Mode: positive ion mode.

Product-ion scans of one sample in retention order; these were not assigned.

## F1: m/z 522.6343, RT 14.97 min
104.1055	239
125.0022	80
169.0151	78
184.0581	90
184.0735	232
184.0899	137
198.9787	76
239.8806	78
267.0300	76
268.3012	109
270.3144	999
271.3176	234
298.3475	798
299.3428	104
321.8233	94
327.2003	125
399.7868	227
458.4894	78
459.3257	111
477.8293	151
495.8264	312
495.8885	76
496.8275	194
496.8497	116
497.8267	92
515.1900	76
520.3309	137
520.3373	191

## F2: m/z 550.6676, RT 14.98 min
122.0520	83
131.0731	67
133.0862	114
163.0250	69
165.1271	78
177.1110	125
184.0730	181
201.1049	72
220.8237	85
223.9718	72
229.1956	74
233.1430	69
239.9850	72
251.1802	76
296.3311	159
298.1600	116
298.3474	999
299.3582	278
300.3520	90
318.2258	76
340.1028	78
409.3069	94
424.2479	74
460.0707	69
503.3101	78
509.0341	72
541.8928	85
550.6704	676

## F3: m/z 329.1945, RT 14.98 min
99.0535	565
139.0531	652
152.0725	630
155.0679	717
165.0563	630
173.1356	608
205.1169	695
213.1249	977
215.0251	673
235.8905	587
248.8999	956
259.0974	630
262.8936	999
263.8874	826
264.2431	630
266.1202	652
268.2697	717
273.2647	695
277.2267	652
278.1680	695
285.9035	587
293.2101	608
295.2241	782
304.2324	891
313.1153	673
326.3825	717
327.0798	608
327.2182	587

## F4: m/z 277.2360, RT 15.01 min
77.0366	34
81.0305	42
93.0700	66
95.0065	39
107.0869	36
113.0133	64
119.0920	36
121.0226	35
129.0549	37
133.0627	37
143.0821	37
147.1259	37
149.0223	999
150.0255	58
151.1093	43
151.1526	35
154.0820	36
171.0398	137
173.0502	85
174.0658	64
183.0379	122
201.0479	165
217.2058	39
219.0594	329
234.1843	36
245.1203	40
259.0974	41
277.2343	52

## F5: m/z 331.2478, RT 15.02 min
91.0555	112
93.0781	134
97.1024	148
141.0677	134
149.0334	166
156.1066	143
171.1172	130
191.0502	152
195.0895	116
203.1049	134
211.0903	121
221.1332	130
221.1628	134
225.0729	112
227.0269	125
234.8829	116
235.0612	130
240.2816	228
249.1777	125
257.1103	121
264.0814	116
265.9330	112
267.0950	166
313.0313	121
313.0557	134
314.9926	139
329.1954	197
331.2469	999

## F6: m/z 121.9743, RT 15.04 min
78.0340	693
81.0719	428
95.0587	999
96.0358	550
106.0629	387
120.0796	489

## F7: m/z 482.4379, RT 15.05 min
89.0590	261
133.0866	320
167.0557	174
175.0992	127
177.1143	208
178.1150	125
183.2107	201
223.0601	500
224.0676	266
225.0444	899
226.0442	241
227.0335	112
227.0373	148
243.0592	107
283.0272	105
283.1553	127
283.1743	961
284.0416	101
284.1812	174
297.0816	389
298.0840	154
299.0625	570
300.0588	145
301.0614	112
371.1023	203
465.3764	999
465.5197	107
466.3977	170

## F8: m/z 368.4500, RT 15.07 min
81.0291	507
85.0985	999
90.0605	537
90.0954	417
121.0663	402
125.0826	402
129.0584	417
139.1108	388
155.1803	402
161.0181	611
203.0525	447
216.1782	462
222.9147	432
227.1285	522
260.8895	447
272.9865	477
276.1419	417
277.2241	477
288.1027	507
291.1116	537
320.8062	402
321.2423	417
323.1493	417
327.0770	432
341.1651	760
347.8936	522
351.2681	388
366.3311	388

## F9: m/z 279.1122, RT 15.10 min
91.0467	39
121.0289	165
121.0414	100
121.0535	51
133.0203	80
149.0234	999
149.0596	38
150.0293	209
150.0504	62
153.0424	53
153.0702	92
167.0378	67
171.0311	71
171.0400	57
173.0531	71
173.0672	38
183.0356	87
200.1898	42
201.0458	126
201.0707	66
202.0547	39
219.0566	525
220.0579	87
220.0941	38
221.1036	54
252.2221	39
256.8943	38
279.1148	54

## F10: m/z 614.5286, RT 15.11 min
89.0598	200
133.0883	96
177.1075	80
177.1308	57
221.1408	48
227.0223	40
240.0893	39
265.1616	49
285.0251	58
286.0096	51
287.0060	57
299.0238	44
299.0620	41
300.0597	54
337.2711	39
355.0642	123
356.0630	68
356.0838	88
372.2552	41
385.0825	67
401.3524	40
415.2514	999
416.2571	156
597.4610	243
598.4658	44
612.1675	138
612.1835	99
614.5369	135

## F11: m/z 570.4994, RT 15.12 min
89.0602	171
91.0555	36
107.0706	36
133.0846	134
177.1130	87
183.2078	28
221.1351	38
241.0890	27
264.2638	59
265.2625	32
266.1677	28
282.2776	76
304.6941	26
327.1878	25
371.2269	999
371.2759	38
371.2898	30
371.3408	29
372.2115	52
372.2294	202
373.2414	28
392.7414	26
553.4076	61
553.4312	172
554.4409	32
554.5055	110
554.5451	28
570.4940	95

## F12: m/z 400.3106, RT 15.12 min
116.0693	49
136.0602	46
146.0990	50
147.1173	70
159.1065	49
189.1178	59
200.1073	94
201.1094	84
202.1200	49
209.0778	53
214.1230	93
227.1492	46
228.1585	49
229.1678	51
262.2189	51
270.1107	53
303.2795	73
326.2491	109
326.2692	110
351.8249	60
354.2817	323
382.1148	73
382.2703	999
383.2728	326
383.3122	69
384.2689	50
398.2364	69
398.3983	66

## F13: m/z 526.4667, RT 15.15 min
89.0609	100
89.0720	48
104.1046	36
133.0866	137
177.1134	94
221.1381	75
222.1434	37
239.1509	34
270.2441	38
283.1753	63
309.1917	50
321.8145	68
327.2014	999
327.2513	71
328.2022	115
329.2071	79
399.7907	48
495.8452	79
496.8193	38
497.8362	38
509.4032	325
509.4673	34
510.4234	37
523.5661	40
523.5990	351
523.6273	52
524.3717	85
524.6189	122

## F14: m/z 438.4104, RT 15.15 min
89.0588	45
89.0645	40
133.0868	110
134.0912	23
151.0965	50
177.1090	54
177.1188	35
195.1221	42
221.1399	26
239.1495	999
239.1857	30
240.1497	105
241.1569	38
421.3659	81
422.3615	24

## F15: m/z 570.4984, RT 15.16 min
87.0414	26
89.0604	102
133.0857	90
135.1169	31
177.1091	101
221.1403	58
254.2873	38
264.2693	220
271.2675	35
275.0923	27
282.2756	228
283.1751	47
295.6871	27
300.2962	27
368.2851	29
371.1697	36
371.2269	999
371.2711	49
371.2862	38
372.2277	177
373.2309	70
553.4297	169
554.4372	82
554.5077	201
555.5194	42
555.5368	44
555.5621	28
570.4933	81

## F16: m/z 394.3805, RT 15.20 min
89.0597	99
133.0855	137
151.0963	51
177.1126	92
195.1231	999
195.1463	79
196.1270	103
377.3282	60

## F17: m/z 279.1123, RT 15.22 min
81.0305	29
121.0209	43
121.0293	42
128.0587	57
137.0619	38
144.0138	37
146.0805	31
147.0386	29
149.0223	999
150.0253	78
151.0623	33
154.0744	39
167.0353	97
171.0271	42
173.0501	97
174.0553	34
183.0351	46
184.0382	75
191.0672	40
191.1391	43
199.0521	37
201.0485	110
209.0857	62
219.0393	43
219.0579	312
220.0576	39
222.0972	29
237.1123	33

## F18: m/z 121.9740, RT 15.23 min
95.0631	999
107.0758	642

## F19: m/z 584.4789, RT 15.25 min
87.0428	453
89.0595	400
90.0649	440
158.0328	426
183.2145	426
199.1321	826
235.9069	413
239.1769	386
241.2530	400
251.1704	400
264.2680	386
269.1856	400
277.1909	426
284.2957	400
284.3370	386
342.0608	613
371.0193	506
371.2228	666
376.3073	413
381.0424	666
384.1548	386
385.0863	720
429.1492	453
437.2611	466
524.9929	426
539.4099	999
556.0745	400
584.4749	560

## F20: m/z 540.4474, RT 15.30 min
87.0448	348
133.0910	394
136.0693	375
221.1855	204
240.0371	204
257.2422	309
276.8827	243
299.0767	204
327.0533	276
327.1891	375
327.2126	335
328.2090	401
328.8235	210
343.1444	217
359.0271	230
370.9633	210
376.8212	270
381.9467	223
430.3083	204
468.2696	217
480.9221	217
495.3942	999
497.3953	276
505.3245	368
507.3618	250
523.3842	204
538.4082	250
538.5986	250

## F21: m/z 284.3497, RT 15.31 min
81.0705	94
91.0526	94
96.0793	85
97.0963	175
107.0853	81
136.0655	91
143.0949	87
149.0932	103
152.0573	94
155.0869	75
159.0814	94
161.0977	87
166.1634	85
195.0959	85
199.1515	75
209.1154	78
209.8887	87
220.0918	94
224.0703	91
226.0845	87
251.9109	142
253.9096	85
258.0414	100
267.1050	85
269.9195	87
269.9824	91
280.1169	97
284.3459	999

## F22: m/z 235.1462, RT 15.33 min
79.0529	866
91.0555	933
97.0647	866
109.0667	899
113.0643	666
132.1003	600
133.9684	899
149.0558	633
152.0592	766
158.1021	799
162.9898	699
166.0706	500
173.0611	766
175.0403	699
179.1082	933
193.1401	999
210.8790	899
215.9824	799
219.1934	699
233.1383	433

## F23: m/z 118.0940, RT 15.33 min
86.0972	999
87.1013	201
97.0149	315
100.1290	193
112.9455	166

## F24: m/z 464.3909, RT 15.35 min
90.0663	42
101.0594	52
118.0718	46
123.0536	51
171.1373	999
172.1375	145
175.0038	43
178.1139	40
196.0785	42
200.1725	42
207.9792	51
210.0729	89
211.1770	40
220.0396	43
225.1417	40
244.1864	42
253.1290	77
296.0426	49
327.2099	46
342.2064	51
376.0964	55
383.2582	48
385.2898	46
387.0737	45
434.0946	42
435.0903	40
446.0987	42
462.2699	60

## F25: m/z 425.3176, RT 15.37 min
106.0361	101
109.1034	203
111.0431	185
128.1175	101
130.0655	109
135.1208	127
137.0888	109
149.0219	999
159.1161	119
167.0330	188
195.1194	112
219.1458	127
239.1461	380
257.1618	123
269.0826	105
311.1410	109
319.8007	105
337.0663	105
353.2275	105
353.2785	188
362.8323	112
381.0049	145
388.3156	112
401.0549	105
407.3316	195
407.3492	275
409.3680	170
423.2881	188

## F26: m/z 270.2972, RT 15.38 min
96.0688	93
98.0960	84
109.1082	87
123.1011	78
133.1069	84
148.9773	73
158.1536	999
159.1546	302
159.2011	73
176.1651	192
180.0867	73
183.0115	70
184.8843	102
193.1592	78
194.1178	96
194.1541	84
195.1258	78
211.1459	84
215.1082	67
227.1445	81
229.2002	78
241.1127	67
241.2363	67
241.9827	256
250.9909	160
251.9814	116
257.1053	76
268.2045	67

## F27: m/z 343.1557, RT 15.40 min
81.0608	541
95.0855	603
109.0715	583
121.0882	500
121.1000	541
123.1164	645
133.0817	874
133.0963	541
147.0126	500
159.1142	520
161.0977	562
163.1560	707
178.1629	583
203.0525	500
209.0778	520
215.1014	500
233.0401	707
245.0747	478
277.8821	666
296.2007	603
302.1768	562
303.2129	624
326.9192	603
327.1130	624
327.1988	520
340.3880	583
341.0944	749
341.2638	999

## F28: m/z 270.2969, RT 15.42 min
101.0948	43
133.1012	65
135.0300	38
136.0611	148
158.1546	999
159.1556	92
159.1664	47
167.1634	52
171.0751	51
177.1529	40
183.0405	38
195.1579	56
196.9659	60
213.1325	40
223.0632	65
225.1509	51
233.2692	42
240.1012	38
241.0818	60
244.8926	43
250.9352	51
250.9909	40
251.2359	42
252.1758	52
254.0902	49
268.0616	49
268.1819	51
268.2070	54

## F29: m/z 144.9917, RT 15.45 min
121.9660	999
122.9714	21
123.9636	307
135.9818	47

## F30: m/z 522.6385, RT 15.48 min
86.0985	124
101.0671	124
107.0490	178
135.0994	105
163.1013	111
177.0560	314
182.9846	111
192.1075	105
213.0732	152
220.8783	111
233.1139	124
239.9849	121
270.3148	514
286.8838	146
297.1505	333
298.3489	638
321.8177	266
337.2939	124
353.2046	304
361.8037	111
399.7831	121
399.7942	152
477.8218	111
495.8135	200
495.8365	999
496.8279	146
520.3505	133
520.4341	124
